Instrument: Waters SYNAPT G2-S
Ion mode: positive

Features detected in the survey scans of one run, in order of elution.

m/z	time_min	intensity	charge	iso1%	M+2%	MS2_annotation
144.992	0.56	5.8e3	-	-	-
164.921	0.62	3.2e4	-	-	-
164.930	0.62	4.2e3	-	-	-
109.076	0.62	3.7e3	-	-	-
171.096	0.62	1.9e3	-	-	-
144.102	0.70	5.0e6	1	8	-
160.097	0.70	5.4e4	-	-	-
114.066	0.70	3.9e4	-	-	-
166.084	0.70	3.4e4	-	-	-
182.057	0.70	2.9e4	-	-	-
365.104	0.70	1.2e4	-	-	-
229.118	0.76	8.5e3	-	-	-
156.077	0.76	6.7e3	-	-	-
110.071	0.76	3.8e3	-	-	-
126.091	0.76	2.9e3	-	-	-
124.087	0.76	2.4e3	-	-	-
241.129	0.76	2.4e3	-	-	-
300.842	0.76	2.1e3	-	-	-
144.066	0.84	3.2e3	-	-	-
150.077	0.84	2.7e3	-	-	-
165.065	0.84	2.6e3	-	-	-
290.134	0.84	2.5e3	-	-	-
158.117	0.84	2.3e3	-	-	-
341.104	0.84	2.1e3	-	-	-
112.050	0.84	1.9e3	-	-	-
142.939	0.84	1.7e3	-	-	-
226.068	0.84	1.6e3	-	-	-
215.016	0.90	5.7e4	1	6	1
204.123	0.90	2.7e4	1	10	-
166.072	0.90	1.7e4	1	7	-	C6H8N5O+
142.086	0.90	1.2e4	-	-	-
236.998	0.90	8.9e3	-	-	-
423.007	0.90	4.9e3	-	-	-
328.951	0.90	3.5e3	-	-	-
181.072	0.90	3.5e3	-	-	-
389.130	0.90	2.5e3	1	27	-
269.073	0.90	2.1e3	-	-	-
224.066	0.90	2.0e3	-	-	-
230.990	0.90	1.6e3	-	-	-
229.154	0.98	1.1e5	1	11	1
367.149	0.98	2.4e4	1	19	3
201.956	0.98	8.4e3	-	-	-
393.981	0.98	7.7e3	-	-	-
153.041	0.98	3.7e3	-	-	-
182.067	0.98	2.5e3	-	-	-
247.107	0.98	2.5e3	-	-	-
146.081	1.04	2.3e4	-	-	-
202.118	1.04	1.6e4	-	-	-
139.002	1.04	9.9e3	-	-	-
262.128	1.04	7.5e3	-	-	-
130.050	1.04	3.7e3	-	-	-
235.118	1.04	3.1e3	-	-	-
215.139	1.04	2.8e3	-	-	-
157.013	1.04	2.7e3	-	-	-
240.107	1.04	2.0e3	-	-	-
220.120	1.04	1.7e3	-	-	-
230.011	1.04	1.7e3	-	-	-
184.108	1.04	1.5e3	-	-	-
248.148	1.04	1.5e3	-	-	-
344.058	1.09	1.6e4	1	14	-
160.108	1.09	9.5e3	-	-	-
204.134	1.09	9.4e3	-	-	-
290.159	1.09	7.4e3	1	15	-
239.100	1.09	6.7e3	-	-	-
136.075	1.09	6.6e3	-	-	-
247.128	1.09	5.9e3	1	8	-
118.086	1.09	5.0e3	-	-	-
119.049	1.09	3.8e3	-	-	-
165.054	1.09	3.6e3	-	-	-
123.044	1.09	3.5e3	-	-	-
122.096	1.09	3.0e3	-	-	-
199.107	1.09	2.7e3	-	-	-
147.044	1.09	2.7e3	-	-	-
258.060	1.09	2.3e3	-	-	-
212.053	1.09	2.2e3	-	-	-
407.114	1.09	2.0e3	-	-	-
217.118	1.09	1.8e3	-	-	-
181.097	1.09	1.8e3	-	-	-
143.034	1.09	1.7e3	-	-	-
127.039	1.09	1.7e3	-	-	-
241.154	1.17	1.8e4	1	15	-
216.032	1.17	1.0e4	-	-	-
262.037	1.17	1.0e4	-	-	-
284.019	1.17	8.5e3	-	-	-
231.083	1.17	5.5e3	-	-	-
204.063	1.17	3.7e3	-	-	-
169.097	1.17	2.7e3	-	-	-
306.001	1.17	2.4e3	-	-	-
367.062	1.17	2.3e3	-	-	-
303.069	1.17	1.9e3	-	-	-
157.072	1.17	1.6e3	-	-	-
171.088	1.23	1.7e3	-	-	-
151.061	1.31	1.9e4	-	-	-	C6H7N4O+
136.039	1.31	6.4e3	-	-	-
173.043	1.31	3.0e3	-	-	-
150.055	1.31	2.5e3	-	-	-
175.048	1.31	2.3e3	-	-	-
136.931	1.31	2.2e3	-	-	-
174.124	1.36	6.6e4	1	8	-
153.066	1.36	6.1e4	1	7	-
326.086	1.36	1.1e4	-	-	-	C14H16NO8+
173.078	1.36	4.5e3	-	-	-
330.059	1.36	3.9e3	-	-	-
187.058	1.36	2.3e3	-	-	-
261.097	1.36	1.9e3	-	-	-
218.080	1.36	1.9e3	-	-	-
104.070	1.36	1.7e3	-	-	-
110.060	1.36	1.6e3	-	-	-
182.067	1.44	1.8e4	-	-	-	C6H8N5O2+
276.144	1.44	1.2e4	-	-	-
144.065	1.44	7.8e3	-	-	-
168.063	1.44	6.6e3	-	-	-
166.049	1.44	3.0e3	-	-	-
184.060	1.44	2.1e3	-	-	-
149.022	1.44	1.7e3	-	-	-
343.062	1.50	1.0e4	-	-	-
257.113	1.50	7.5e3	-	-	-
145.049	1.50	2.2e3	-	-	-
218.138	1.56	1.5e4	-	-	-
203.081	1.56	1.4e4	-	-	-
260.149	1.56	1.4e4	-	-	-
221.092	1.56	8.1e3	-	-	-
175.086	1.56	6.6e3	-	-	-
407.114	1.56	5.5e3	-	-	-
157.076	1.56	3.6e3	-	-	-
158.060	1.56	3.0e3	-	-	-
159.065	1.56	2.2e3	-	-	-
195.912	1.56	1.9e3	-	-	-
183.051	1.64	1.4e4	-	-	-
202.070	1.64	8.2e3	-	-	-
154.050	1.64	7.4e3	-	-	-
125.023	1.64	3.4e3	-	-	-
180.981	1.64	1.5e3	-	-	-
262.165	1.69	4.8e4	-	-	-
167.056	1.69	4.2e4	-	-	-
178.123	1.69	3.2e3	-	-	-
150.091	1.69	3.0e3	-	-	-
180.101	1.69	2.7e3	-	-	-
148.039	1.69	2.1e3	-	-	-
149.046	1.69	1.9e3	-	-	-
302.159	1.77	2.0e4	-	-	-
118.086	1.77	1.2e4	-	-	-
230.081	1.77	6.7e3	-	-	-
217.104	1.77	5.2e3	-	-	-
227.102	1.77	5.1e3	-	-	-
211.107	1.77	3.8e3	-	-	-
251.100	1.77	3.0e3	-	-	-
152.033	1.77	2.6e3	-	-	-
325.053	1.77	2.3e3	-	-	-
169.097	1.77	2.1e3	-	-	-
110.035	1.77	1.6e3	-	-	-
180.088	1.83	1.2e5	-	-	-
181.072	1.83	6.4e4	-	-	-
120.081	1.83	4.8e4	-	-	-	C8H10N+
290.159	1.83	4.6e4	1	13	-
182.079	1.83	1.1e4	-	-	-
221.092	1.83	1.0e4	-	-	-
223.095	1.83	8.9e3	-	-	-
401.140	1.83	8.6e3	-	-	-
175.086	1.83	7.3e3	-	-	-
248.094	1.83	6.2e3	-	-	-
240.122	1.83	6.1e3	-	-	-
103.054	1.83	5.6e3	-	-	-
164.107	1.83	5.3e3	-	-	-
279.133	1.83	5.1e3	-	-	-
256.117	1.83	4.7e3	-	-	-
184.097	1.83	4.5e3	-	-	-
346.221	1.83	4.1e3	-	-	-
194.117	1.83	4.0e3	-	-	-
311.073	1.83	3.8e3	-	-	-
137.044	1.83	3.4e3	-	-	-
253.068	1.83	3.2e3	-	-	-
170.081	1.83	3.0e3	-	-	-
224.092	1.83	2.7e3	-	-	-
209.092	1.83	2.7e3	-	-	-
183.077	1.83	2.6e3	-	-	-
222.112	1.83	2.2e3	-	-	-
135.043	1.83	2.0e3	-	-	-
178.086	1.83	1.8e3	-	-	-
256.080	1.83	1.6e3	-	-	-
159.080	1.83	1.5e3	-	-	-
207.110	1.91	2.0e5	-	-	-
126.091	1.91	6.3e4	-	-	-
173.081	1.91	5.4e4	-	-	-
247.128	1.91	4.8e4	1	13	-
132.044	1.91	3.6e4	-	-	-
121.028	1.91	3.4e4	-	-	-
201.123	1.91	2.8e4	-	-	-
302.195	1.91	2.2e4	-	-	-
164.070	1.91	8.2e3	-	-	-
136.062	1.91	7.8e3	-	-	-
237.123	1.91	5.3e3	-	-	-
269.111	1.91	5.0e3	-	-	-
381.078	1.91	4.4e3	-	-	-
255.134	1.91	4.3e3	-	-	-
274.091	1.91	4.2e3	-	-	-
229.118	1.91	3.8e3	-	-	-
213.123	1.91	3.6e3	-	-	-
192.102	1.91	3.3e3	-	-	-
116.071	1.91	3.2e3	-	-	-
219.112	1.91	2.8e3	-	-	-
204.086	1.91	2.7e3	-	-	-
290.140	1.91	2.4e3	-	-	-
152.107	1.91	1.9e3	-	-	-
353.085	1.91	1.7e3	-	-	-
188.071	1.97	5.4e5	-	-	-
146.060	1.97	2.3e5	-	-	-
144.081	1.97	7.2e4	-	-	-
118.065	1.97	6.3e4	-	-	-
205.097	1.97	5.6e4	-	-	-
399.125	1.97	3.8e4	1	18	-
307.125	1.97	2.1e4	-	-	-
132.080	1.97	1.3e4	-	-	-
314.159	1.97	1.1e4	-	-	-
283.128	1.97	1.1e4	-	-	-
277.116	1.97	7.3e3	-	-	-
286.140	1.97	7.0e3	-	-	-
115.054	1.97	6.7e3	-	-	-
309.141	1.97	6.6e3	-	-	-
160.076	1.97	5.6e3	-	-	-
130.065	1.97	5.2e3	-	-	-
344.206	1.97	4.8e3	-	-	-
197.091	1.97	4.3e3	-	-	-
387.160	1.97	4.0e3	-	-	-
238.106	1.97	3.9e3	-	-	-
326.131	1.97	3.8e3	-	-	-
196.060	1.97	3.5e3	-	-	-
255.084	1.97	2.7e3	-	-	-
224.128	1.97	2.5e3	-	-	-
165.091	1.97	2.5e3	-	-	-
176.070	1.97	2.4e3	-	-	-
198.113	1.97	2.3e3	-	-	-
155.069	1.97	2.1e3	-	-	-
250.107	1.97	1.9e3	-	-	-
111.044	1.97	1.9e3	-	-	-
145.063	1.97	1.8e3	-	-	-
234.076	1.97	1.8e3	-	-	-
218.081	1.97	1.6e3	-	-	-
211.058	2.03	2.4e5	-	-	-
151.039	2.03	8.7e4	-	-	-
162.055	2.03	3.6e4	1	9	-
385.146	2.03	2.3e4	1	21	-
144.044	2.03	2.2e4	-	-	-
319.135	2.03	1.1e4	-	-	-
123.044	2.03	9.4e3	-	-	-
210.112	2.03	6.6e3	-	-	-
251.139	2.03	6.6e3	-	-	-
163.039	2.03	6.4e3	-	-	-
190.086	2.03	6.1e3	-	-	-
253.116	2.03	5.9e3	-	-	-
325.125	2.03	4.1e3	-	-	-
252.085	2.03	3.9e3	-	-	-
212.090	2.03	3.5e3	-	-	-
261.123	2.03	3.3e3	-	-	-
183.113	2.03	2.9e3	-	-	-
167.070	2.03	2.8e3	-	-	-
304.120	2.03	2.0e3	-	-	-
236.091	2.03	1.9e3	-	-	-
227.125	2.03	1.8e3	-	-	-
279.094	2.03	1.8e3	-	-	-
317.119	2.11	3.5e4	-	-	-
166.086	2.11	2.1e4	-	-	-
153.054	2.11	1.7e4	-	-	-
125.059	2.11	7.1e3	-	-	-
195.064	2.11	5.2e3	-	-	-
272.092	2.11	4.4e3	-	-	-
175.148	2.11	4.3e3	-	-	-
362.084	2.11	4.0e3	-	-	-
278.101	2.11	4.0e3	-	-	-
193.049	2.11	4.0e3	-	-	-
154.086	2.11	3.8e3	-	-	-
241.104	2.11	3.6e3	-	-	-
206.081	2.11	3.4e3	-	-	-
327.140	2.11	3.1e3	-	-	-
209.115	2.11	3.1e3	-	-	-
297.144	2.11	3.0e3	-	-	-
197.080	2.11	2.8e3	-	-	-
185.080	2.11	2.7e3	-	-	-
285.130	2.11	2.6e3	-	-	-
151.075	2.11	2.3e3	-	-	-
425.141	2.11	2.2e3	-	-	-
249.122	2.11	2.2e3	-	-	-
133.101	2.11	2.1e3	-	-	-
232.096	2.11	2.1e3	-	-	-
119.085	2.11	2.0e3	-	-	-
191.106	2.11	1.9e3	-	-	-
382.113	2.11	1.8e3	-	-	-
119.049	2.11	1.6e3	-	-	-
391.154	2.11	1.5e3	-	-	-
197.128	2.17	3.3e4	-	-	-
177.054	2.17	2.9e4	1	12	-
393.078	2.17	1.9e4	-	-	-
377.141	2.17	1.8e4	-	-	-
192.065	2.17	1.6e4	-	-	-
283.114	2.17	5.3e3	-	-	-
149.059	2.17	4.0e3	-	-	-
289.124	2.17	2.8e3	-	-	-
257.098	2.17	2.6e3	-	-	-
423.125	2.17	2.1e3	1	34	-
209.043	2.17	1.7e3	-	-	-
403.154	2.17	1.6e3	-	-	-
117.033	2.17	1.5e3	-	-	-
443.187	2.17	1.5e3	-	-	-
330.190	2.25	5.7e4	-	-	-
395.093	2.25	4.6e4	-	-	-
243.133	2.25	4.4e4	-	-	-
263.102	2.25	2.0e4	-	-	-
219.063	2.25	1.6e4	-	-	-
137.059	2.25	1.4e4	-	-	-
383.130	2.25	1.1e4	1	27	-
179.070	2.25	9.5e3	-	-	-
134.060	2.25	8.3e3	-	-	-
207.064	2.25	7.8e3	-	-	-
220.061	2.25	6.8e3	-	-	-
199.022	2.25	6.3e3	-	-	-
276.125	2.25	6.1e3	-	-	-
259.099	2.25	6.1e3	-	-	-
257.980	2.25	6.0e3	-	-	-
145.028	2.25	5.4e3	-	-	-
379.099	2.25	5.4e3	-	-	-
158.060	2.25	5.2e3	-	-	-
181.085	2.25	3.4e3	-	-	-
163.075	2.25	3.2e3	-	-	-
209.079	2.25	2.3e3	-	-	-
135.081	2.25	2.1e3	-	-	-
225.123	2.25	2.1e3	-	-	-
161.060	2.25	2.1e3	-	-	-
183.064	2.25	1.8e3	-	-	-
253.104	2.25	1.5e3	-	-	-
287.100	2.31	2.2e6	-	-	-	C13H16N2O4 [M+Na]+
130.050	2.31	1.4e6	-	-	-
265.117	2.31	9.2e5	-	-	-	C13H16N2O4 [M+H]+
248.091	2.31	2.6e5	-	-	-
136.076	2.31	1.9e5	-	-	-
129.066	2.31	1.8e5	-	-	-
247.107	2.31	1.5e5	-	-	-
147.076	2.31	9.9e4	-	-	-
118.065	2.31	3.6e4	-	-	-
220.096	2.31	3.1e4	-	-	-
105.033	2.31	1.6e4	-	-	-
340.102	2.31	4.1e3	-	-	-
255.102	2.31	1.9e3	-	-	-
249.112	2.31	1.7e3	-	-	-
421.108	2.31	1.6e3	-	-	-
340.174	2.39	1.1e4	-	-	-
196.094	2.39	9.8e3	-	-	-
397.108	2.39	8.0e3	-	-	-
156.101	2.39	6.6e3	-	-	-
229.104	2.39	6.4e3	-	-	-
221.078	2.39	5.4e3	-	-	-
267.120	2.39	5.2e3	-	-	-
202.047	2.39	5.1e3	-	-	-
105.070	2.39	4.0e3	-	-	-
237.074	2.39	4.0e3	-	-	-
231.062	2.39	3.5e3	-	-	-
391.099	2.39	3.4e3	-	-	-
165.054	2.39	3.2e3	-	-	-
359.130	2.39	2.9e3	-	-	-
167.107	2.39	2.7e3	-	-	-
333.148	2.39	2.1e3	-	-	-
309.081	2.39	2.0e3	-	-	-
311.145	2.39	1.8e3	-	-	-
326.195	2.45	6.4e3	-	-	-
425.176	2.45	4.3e3	1	24	-
174.053	2.45	3.4e3	-	-	-
302.195	2.51	2.1e4	1	16	-
316.210	2.51	4.7e3	-	-	-
297.144	2.51	2.4e3	-	-	-
314.136	2.51	1.9e3	-	-	-
269.134	2.51	1.9e3	-	-	-
350.085	2.51	1.8e3	-	-	-
225.109	2.59	1.3e5	-	-	-
239.089	2.59	6.7e3	-	-	-
149.096	2.59	6.2e3	-	-	-
381.114	2.59	4.9e3	-	-	-
107.049	2.59	4.7e3	-	-	-
367.134	2.59	3.3e3	-	-	-
107.085	2.59	2.7e3	-	-	-
121.101	2.59	2.0e3	-	-	-
369.150	2.64	7.1e4	-	-	-
374.083	2.64	5.0e4	1	17	-
211.144	2.64	3.7e4	-	-	-
306.096	2.64	4.6e3	-	-	-
147.044	2.64	3.8e3	-	-	-
135.117	2.64	3.3e3	-	-	-
193.121	2.64	3.2e3	-	-	-
241.104	2.64	3.1e3	-	-	-
260.090	2.64	2.4e3	-	-	-
172.976	2.64	2.2e3	-	-	-
163.006	2.72	5.4e3	-	-	-
330.226	2.72	5.2e3	-	-	-
365.119	2.72	4.2e3	-	-	-
147.079	2.72	1.9e3	-	-	-
220.096	2.72	1.8e3	-	-	-
173.095	2.72	1.7e3	-	-	-
307.078	2.78	4.5e4	-	-	-
235.168	2.78	3.1e4	-	-	-
199.021	2.78	2.3e4	-	-	-
451.191	2.78	1.3e4	1	27	-
177.127	2.78	9.2e3	-	-	-
